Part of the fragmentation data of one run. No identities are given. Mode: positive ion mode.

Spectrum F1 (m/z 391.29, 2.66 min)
peak_mz	rel. int. (%)
112.943	11
144.112	7
149.093	22
162.116	20
166.953	5
182.165	3
200.093	3
215.088	3
219.214	3
260.711	12
279.070	9
297.075	5
298.070	3
301.109	2
302.281	6
329.169	14
344.115	2
356.144	3
371.213	6
372.212	6
373.142	9
374.185	100
375.190	8
380.213	2

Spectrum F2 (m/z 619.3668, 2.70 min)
peak_mz	rel. int. (%)
200.101	18
201.137	8
319.232	6
386.311	7
400.164	56
401.278	61
402.261	13
409.211	25
417.283	6
418.318	60
419.265	100
420.268	17
423.262	8
500.329	19
501.250	12
502.303	8
518.413	10
519.406	79
520.402	22
522.475	6
523.307	46
540.328	17
585.249	8
599.320	43
600.306	25
601.328	18
602.301	10
603.405	6

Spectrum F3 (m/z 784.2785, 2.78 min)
peak_mz	rel. int. (%)
310.130	3
311.155	18
312.192	4
328.181	17
329.152	62
330.208	5
354.129	4
456.171	30
457.316	3
468.168	6
604.135	34
605.198	7
606.410	4
607.441	5
609.362	4
623.455	3
630.241	8
643.217	3
648.283	30
649.269	8
682.494	3
685.524	4
750.316	4
764.290	10
765.323	35
766.261	100
767.251	31
768.327	6

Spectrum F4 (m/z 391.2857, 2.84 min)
peak_mz	rel. int. (%)
112.929	10
144.129	6
149.009	19
150.053	2
162.094	22
166.863	5
182.134	3
200.104	2
215.198	4
219.217	3
260.272	3
260.947	7
279.035	11
296.931	7
297.993	5
301.290	2
302.197	4
328.165	2
329.175	16
344.270	3
356.157	3
371.144	5
372.163	7
373.367	15
374.201	100
375.212	8

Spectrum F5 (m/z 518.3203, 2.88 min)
peak_mz	rel. int. (%)
200.100	58
201.094	21
202.193	3
219.137	3
298.773	12
300.031	6
301.203	6
318.220	67
319.260	100
320.275	19
328.120	3
329.144	6
333.332	3
334.270	4
385.240	6
387.154	4
400.210	50
401.275	35
402.292	5
484.254	6
485.287	35
486.363	7
499.364	3
500.366	7
501.331	6
502.273	11
503.187	20
504.149	3

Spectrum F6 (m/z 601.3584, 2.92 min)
peak_mz	rel. int. (%)
166.091	3
201.097	14
283.103	7
301.260	4
319.286	5
401.255	100
419.377	2
483.234	4
500.252	38
501.255	10
516.273	3
581.238	2
583.297	5

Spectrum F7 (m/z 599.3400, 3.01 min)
peak_mz	rel. int. (%)
166.211	4
201.211	13
283.199	6
301.180	5
319.368	5
401.244	100
419.340	3
483.278	3
500.236	37
501.253	9
516.350	3
580.321	2
581.289	2
583.410	6

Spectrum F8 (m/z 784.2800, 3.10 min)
peak_mz	rel. int. (%)
310.220	4
311.148	21
312.116	3
328.169	16
329.160	66
330.175	6
354.206	6
456.198	31
457.333	6
468.235	8
604.134	38
605.223	11
606.362	4
607.416	6
609.394	4
623.373	5
630.230	10
647.639	4
648.288	34
649.268	10
685.523	4
757.320	3
764.543	14
765.559	51
766.322	100
767.257	34
768.361	7
781.678	3

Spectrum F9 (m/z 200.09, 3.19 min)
peak_mz	rel. int. (%)
111.072	5
114.154	3
136.066	28
137.133	3
140.060	8
154.075	100
155.076	10
164.061	5
165.140	2
182.061	39
183.033	9

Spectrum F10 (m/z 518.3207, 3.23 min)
peak_mz	rel. int. (%)
200.123	55
201.160	20
202.187	3
219.144	3
284.324	3
298.857	11
300.070	7
301.190	7
318.247	66
319.252	100
320.276	15
328.190	3
329.240	6
333.144	4
334.243	4
385.309	6
387.280	3
400.214	51
401.253	32
402.280	7
485.343	34
486.363	7
499.229	3
500.290	8
501.273	6
502.351	13
503.207	17
504.044	2

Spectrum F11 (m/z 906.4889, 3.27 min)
peak_mz	rel. int. (%)
319.154	5
635.431	4
645.361	3
653.301	10
654.393	4
671.305	19
672.385	7
689.281	27
690.312	9
707.277	26
708.327	6
725.333	17
726.280	6
743.482	5
744.442	3
803.458	5
819.438	5
826.487	3
846.517	10
862.455	14
869.422	3
870.474	4
871.428	3
886.380	9
887.348	7
888.434	10
889.432	5
890.490	100

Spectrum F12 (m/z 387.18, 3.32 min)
peak_mz	rel. int. (%)
105.028	80
119.125	8
126.988	21
145.148	7
185.074	46
202.086	100
203.091	12
239.195	14
263.050	21
265.095	14
267.136	11
270.143	6
272.154	8
281.065	53
282.140	6
283.223	8
287.169	7
296.304	10
324.341	13
325.379	6
339.366	26
357.018	5
367.143	24
368.260	29
369.231	31
370.253	19
371.196	16
376.393	13

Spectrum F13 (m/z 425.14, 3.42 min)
peak_mz	rel. int. (%)
229.222	14
247.143	29
252.311	11
310.298	10
318.326	9
319.285	10
321.114	11
327.301	12
334.946	14
336.065	11
340.271	10
365.282	13
366.212	14
367.125	9
368.395	10
377.312	9
378.457	16
379.202	72
380.233	74
381.213	24
394.165	20
405.182	72
406.246	63
407.191	100
408.176	58
409.402	23
414.080	16
416.390	11

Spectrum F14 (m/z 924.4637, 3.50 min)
peak_mz	rel. int. (%)
725.313	2
862.528	3
888.490	4
889.500	3
890.466	2
904.574	4
906.463	100
907.487	48
908.489	16
909.479	3

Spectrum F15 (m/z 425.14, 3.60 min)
peak_mz	rel. int. (%)
213.046	10
229.265	16
231.194	12
247.124	24
252.167	13
318.218	12
329.032	15
335.039	16
336.279	20
340.008	12
361.231	11
365.381	14
366.160	14
367.001	17
377.189	12
378.456	23
379.241	69
380.270	86
381.247	23
387.041	12
392.375	13
394.284	17
405.107	71
406.203	72
407.189	100
408.144	62
409.296	25
414.402	13

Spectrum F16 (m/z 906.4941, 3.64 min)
peak_mz	rel. int. (%)
635.336	4
653.354	9
654.325	3
671.274	19
672.356	6
689.355	24
690.348	8
706.615	3
707.273	18
708.216	6
724.801	6
725.411	14
726.367	6
743.322	6
803.453	4
819.511	3
845.968	3
846.583	8
862.483	14
864.422	4
869.352	4
870.299	4
885.536	3
886.387	8
887.477	8
888.473	10
889.438	7
890.489	100

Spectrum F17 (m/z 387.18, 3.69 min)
peak_mz	rel. int. (%)
105.035	84
127.060	21
144.981	8
147.073	20
185.050	50
202.099	100
203.126	11
239.137	14
263.060	20
265.128	15
267.118	13
272.120	8
281.076	60
283.206	7
296.288	10
324.373	14
325.293	8
326.360	11
339.195	29
340.297	9
341.148	7
343.245	7
367.214	25
368.204	33
369.154	36
370.185	22
371.213	18
376.394	7

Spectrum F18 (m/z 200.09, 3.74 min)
peak_mz	rel. int. (%)
111.065	5
114.030	4
136.065	28
137.174	3
140.058	8
154.068	100
155.078	9
164.011	5
165.074	2
182.092	41
183.087	8

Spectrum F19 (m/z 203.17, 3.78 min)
peak_mz	rel. int. (%)
90.048	6
114.070	6
116.139	6
129.049	13
130.107	8
131.156	6
132.077	10
136.041	6
137.066	26
141.108	12
147.109	6
154.078	28
155.059	100
156.068	9
157.154	12
158.089	5
159.132	5
161.185	5
165.075	16
171.063	7
174.129	18
175.070	11
183.075	58
184.089	29
185.083	70
186.131	23
187.113	16
188.130	11

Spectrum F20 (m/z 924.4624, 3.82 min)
peak_mz	rel. int. (%)
725.316	3
862.445	3
863.518	2
888.536	4
889.550	2
904.446	4
906.449	100
907.473	45
908.487	14
909.490	3

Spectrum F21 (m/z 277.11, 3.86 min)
peak_mz	rel. int. (%)
84.055	3
175.212	15
186.188	2
187.061	2
203.023	71
204.066	8
219.081	57
220.114	8
221.172	2
230.970	3
233.189	100
235.089	4
240.892	3
246.921	3
248.157	2
249.029	4
250.146	8
250.792	31
257.175	7
258.205	20
259.123	17
260.059	8
261.200	4

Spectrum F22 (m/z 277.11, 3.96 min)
peak_mz	rel. int. (%)
84.083	3
147.186	3
162.132	3
175.099	16
186.177	3
187.175	2
202.978	80
204.047	9
205.140	3
206.956	3
219.086	63
220.098	9
221.104	3
228.939	2
230.894	3
233.001	100
235.141	4
240.922	3
247.207	2
248.844	3
250.209	12
250.889	22
257.093	8
258.139	19
259.126	19
260.177	9
261.174	5
267.285	3

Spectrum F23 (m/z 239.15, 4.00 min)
peak_mz	rel. int. (%)
89.085	12
133.047	100
134.116	6
151.056	9
163.047	7
177.123	26
178.113	2
195.079	6
199.772	2
219.076	3
221.084	13
222.141	2
229.898	2

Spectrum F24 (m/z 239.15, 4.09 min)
peak_mz	rel. int. (%)
89.116	14
133.037	100
134.147	7
151.090	9
163.084	6
177.064	27
178.100	3
195.093	6
199.963	2
219.107	3
221.116	13
222.156	2
229.015	2

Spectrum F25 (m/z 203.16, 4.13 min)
peak_mz	rel. int. (%)
86.086	34
90.034	6
114.124	7
116.121	6
129.057	13
130.144	10
131.097	6
132.142	7
136.077	5
137.091	30
141.053	13
147.073	7
154.086	32
155.078	100
156.139	12
157.100	12
165.053	16
171.137	10
173.076	6
174.142	20
175.018	13
183.094	66
184.220	28
185.098	75
186.132	22
187.109	15
188.121	11
194.235	9

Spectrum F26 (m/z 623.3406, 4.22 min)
peak_mz	rel. int. (%)
223.147	5
306.145	5
323.204	26
324.290	5
329.154	5
405.291	6
406.289	13
407.266	4
423.241	58
424.274	15
425.328	6
441.407	7
506.366	12
507.388	5
523.343	100
524.337	39
525.323	10
541.320	6
578.425	3
579.408	3
590.288	3
592.313	3
593.314	4
604.502	5
605.541	14
606.392	78
607.382	27
608.375	7

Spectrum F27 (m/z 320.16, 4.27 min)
peak_mz	rel. int. (%)
102.139	5
119.126	19
148.190	4
166.093	5
184.084	5
185.218	8
200.125	95
201.115	53
202.115	7
219.153	5
220.173	13
239.075	7
256.913	10
262.306	19
270.210	100
271.324	19
272.224	6
274.339	4
275.171	6
290.364	7
291.266	6
291.984	7
300.168	27
301.161	26
302.286	22
303.313	19
311.018	5
311.784	47

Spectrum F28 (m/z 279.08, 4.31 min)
peak_mz	rel. int. (%)
149.121	3
202.974	54
204.175	11
204.979	22
205.989	4
219.216	3
220.130	6
228.737	3
230.932	3
233.056	100
234.083	9
235.187	5
249.091	3
250.070	5
250.789	29
251.887	4
259.081	7
260.128	5
261.240	9
262.135	6
263.033	3
268.294	2

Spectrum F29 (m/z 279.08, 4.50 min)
peak_mz	rel. int. (%)
84.011	2
149.120	4
189.119	3
202.993	58
204.223	11
204.989	24
205.943	4
219.162	3
220.072	7
228.803	3
230.965	4
233.049	100
234.104	9
235.148	5
249.244	3
249.953	3
250.733	31
251.871	3
259.065	6
260.131	6
261.130	9
262.196	6
263.224	3
268.969	4
269.971	3

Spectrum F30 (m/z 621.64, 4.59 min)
peak_mz	rel. int. (%)
323.295	23
386.404	4
401.279	31
402.281	6
405.275	4
406.271	10
409.201	5
410.316	4
419.299	23
420.290	13
423.297	45
441.305	5
506.350	8
519.419	47
520.423	13
521.443	6
522.588	9
523.356	100
524.375	10
540.258	15
541.343	4
579.364	4
601.390	8
602.281	8
603.299	9
604.346	4
605.319	7
606.342	33

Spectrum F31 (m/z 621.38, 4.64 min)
peak_mz	rel. int. (%)
223.040	4
306.257	4
319.256	5
323.186	23
401.307	31
402.271	8
406.336	12
409.241	14
410.245	4
419.277	28
420.306	16
423.299	45
441.309	6
506.352	9
519.398	51
520.384	15
521.367	7
522.609	8
523.335	100
524.325	14
540.273	17
541.274	4
601.363	10
602.335	7
603.388	8
604.377	4
605.219	6
606.364	31

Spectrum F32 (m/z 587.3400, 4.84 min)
peak_mz	rel. int. (%)
187.052	6
200.063	23
201.111	11
267.170	5
285.204	5
301.121	5
319.288	6
385.266	100
386.300	20
387.261	70
388.263	13
392.257	4
401.275	46
402.261	10
403.292	5
405.295	5
437.204	5
467.314	7
485.302	5
487.421	6
489.372	5
501.518	5
502.320	6
541.342	5
567.395	22
568.339	18
569.406	16
570.329	6

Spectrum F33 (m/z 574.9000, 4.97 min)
peak_mz	rel. int. (%)
173.106	32
201.208	13
291.256	11
319.344	10
357.256	8
373.180	100
374.220	19
375.349	11
391.247	12
401.300	96
402.292	19
419.263	24
444.348	9
455.243	10
474.719	10
475.527	16
483.376	8
530.463	11
531.642	14
532.721	38
533.480	16
545.906	8
554.483	28
555.372	69
556.345	38
557.271	24
558.295	25
559.418	14

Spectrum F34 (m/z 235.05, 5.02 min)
peak_mz	rel. int. (%)
129.104	2
139.029	2
179.186	3
189.032	48
190.040	4
191.143	3
204.097	11
205.164	3
206.827	100
207.865	6
215.116	26
216.118	13
217.122	32
218.082	7
224.275	5

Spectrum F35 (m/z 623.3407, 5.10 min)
peak_mz	rel. int. (%)
223.134	5
306.238	4
323.202	24
324.222	4
329.157	6
405.305	4
406.271	14
407.256	4
422.663	4
423.309	53
424.296	14
425.250	5
441.361	6
506.362	11
507.369	5
523.348	100
524.332	41
525.342	9
541.367	6
576.327	5
579.504	4
590.301	3
592.283	4
604.209	4
605.261	13
606.367	82
607.335	31
608.345	9

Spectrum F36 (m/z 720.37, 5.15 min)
peak_mz	rel. int. (%)
181.099	7
319.303	5
381.218	7
401.274	10
419.232	10
500.302	12
516.272	22
517.332	5
518.323	6
519.340	8
520.332	3
533.020	5
545.414	7
599.282	100
600.333	30
601.403	3
643.207	4
679.541	4
686.492	3
690.203	4
692.607	5
693.367	5
694.139	3
700.297	19
701.319	21
702.327	8
703.271	10
704.242	5

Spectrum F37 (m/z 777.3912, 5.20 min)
peak_mz	rel. int. (%)
201.125	10
301.275	2
359.217	6
377.175	9
385.372	3
401.290	81
402.265	14
419.291	6
559.269	6
577.304	36
578.289	10
585.405	3
595.439	2
601.424	100
602.396	28
603.440	11
677.263	3
679.405	3
758.490	2
759.427	8
760.436	3

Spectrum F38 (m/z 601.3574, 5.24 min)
peak_mz	rel. int. (%)
166.093	4
201.216	10
219.202	3
283.176	4
301.181	6
303.341	2
319.335	3
385.311	20
401.270	100
402.280	16
403.383	4
419.278	19
483.226	4
500.239	20
501.267	8
502.282	2
503.383	19
518.324	2
583.347	5
584.368	3

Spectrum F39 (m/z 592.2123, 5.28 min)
peak_mz	rel. int. (%)
137.091	8
162.069	26
430.222	8
431.192	3
438.150	4
456.170	100
457.166	17
572.152	2
573.250	3
574.386	3

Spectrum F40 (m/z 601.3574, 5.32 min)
peak_mz	rel. int. (%)
166.209	3
201.111	6
219.134	2
283.183	3
301.147	6
303.285	2
319.208	5
385.271	29
386.313	7
401.287	100
402.269	21
403.302	6
419.208	28
420.263	6
483.254	4
501.299	6
502.308	3
503.417	26
504.403	7
518.237	2
583.374	6
584.316	5
585.325	4

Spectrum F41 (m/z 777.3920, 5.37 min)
peak_mz	rel. int. (%)
201.215	9
283.166	3
301.219	3
359.169	6
377.161	11
385.285	3
401.275	83
402.346	14
419.339	6
559.238	6
577.324	39
578.305	9
585.397	2
595.326	2
601.385	100
602.376	29
603.481	9
677.353	3
679.501	3
758.603	2
759.387	8
760.401	2

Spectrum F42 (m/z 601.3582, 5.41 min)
peak_mz	rel. int. (%)
166.117	4
201.201	10
219.130	4
283.156	5
301.185	6
319.258	5
385.271	20
401.273	100
402.287	19
403.288	4
419.229	21
483.222	3
500.240	21
501.256	9
503.410	17
518.290	3
583.419	7
584.346	3

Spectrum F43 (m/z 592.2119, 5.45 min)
peak_mz	rel. int. (%)
137.048	9
162.102	24
430.185	6
431.135	3
438.170	4
456.167	100
457.191	18
573.431	2

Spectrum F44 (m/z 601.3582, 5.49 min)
peak_mz	rel. int. (%)
201.142	6
219.229	2
283.127	3
301.181	6
319.284	5
385.304	24
386.368	6
401.295	100
402.277	21
403.292	6
419.277	20
420.299	5
483.272	3
501.303	5
502.312	2
503.423	23
504.386	5
583.325	5
584.321	4
585.323	4

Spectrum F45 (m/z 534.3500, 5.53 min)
peak_mz	rel. int. (%)
147.136	11
148.087	7
201.140	8
215.125	31
238.903	7
294.212	8
319.292	29
333.231	35
334.223	13
356.184	7
387.209	9
401.256	18
414.484	9
415.279	33
416.298	10
444.143	7
482.570	8
487.339	8
489.335	9
500.317	7
501.244	20
502.355	100
503.290	9
514.308	27
515.346	27
516.323	29
517.290	21
518.334	13

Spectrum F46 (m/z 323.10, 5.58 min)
peak_mz	rel. int. (%)
84.067	2
132.116	4
262.060	10
271.337	9
272.287	3
275.018	4
277.098	100
278.133	12
286.689	5
292.276	3
303.240	6
304.294	7
305.205	8
306.223	16
312.066	25
312.834	9
313.899	3

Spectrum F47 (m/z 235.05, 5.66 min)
peak_mz	rel. int. (%)
139.179	2
179.110	2
189.023	51
190.101	4
191.152	4
200.187	3
204.104	8
204.941	2
206.808	100
207.850	7
215.123	28
216.179	13
217.126	28
218.140	6

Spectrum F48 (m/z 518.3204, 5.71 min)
peak_mz	rel. int. (%)
200.099	51
201.209	22
219.170	3
298.953	6
300.161	3
301.192	6
318.221	53
319.294	82
320.255	12
333.095	5
334.276	4
385.255	4
386.355	2
400.229	37
401.252	27
402.282	4
410.293	2
484.320	100
485.312	28
486.310	8
498.428	3
499.326	4
500.328	6
501.307	4
502.290	7
503.126	5

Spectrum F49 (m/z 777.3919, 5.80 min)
peak_mz	rel. int. (%)
201.129	8
301.205	2
359.163	4
377.218	10
378.145	2
385.347	4
401.309	85
402.296	18
403.261	2
419.252	7
495.343	2
559.262	6
577.303	44
578.292	11
585.426	2
595.319	4
601.409	100
602.373	31
603.399	18
604.483	3
677.362	4
679.392	5
759.390	9
760.332	4

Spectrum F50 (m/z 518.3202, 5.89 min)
peak_mz	rel. int. (%)
200.105	54
201.122	18
202.176	2
219.226	3
298.934	6
300.275	3
301.132	5
318.236	50
319.284	86
320.272	12
333.177	6
334.213	4
385.328	5
386.405	2
387.332	2
400.170	40
401.269	29
402.312	4
419.415	3
484.348	100
485.364	23
486.361	5
498.171	3
499.180	4
500.256	6
501.306	5
502.259	6
503.053	5

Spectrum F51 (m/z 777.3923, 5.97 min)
peak_mz	rel. int. (%)
201.137	7
301.174	2
359.236	6
377.174	11
378.188	2
385.318	3
401.280	84
402.279	18
403.266	3
419.248	7
559.308	6
577.299	39
578.319	12
585.406	3
595.282	5
601.382	100
602.372	32
603.389	20
604.497	4
677.239	5
679.445	4
759.383	13
760.392	4

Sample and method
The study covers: Streptomyces cattleya RLe1, Streptomyces mobaraensis RLe3, Streptomyces albospinus RLe7, Kitsatospora nipponensis RLe10
Instrument: Thermo Finnigan LTQ-FT-ICR
Study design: Endophytic actinobacteria from Lychnophora ericoides were grown alone and in pairwise co-culture with the fungus Coniochaeta sp. FLe4 or other strains on solid ISP-2. Metabolic profiles were compared by molecular networking to find metabolites induced by microbial interaction.
Medium: ISP-2 agar
Treatment: monoculture (no partner)
Project: Lychnophora Endophytes Coculture 01
Accession: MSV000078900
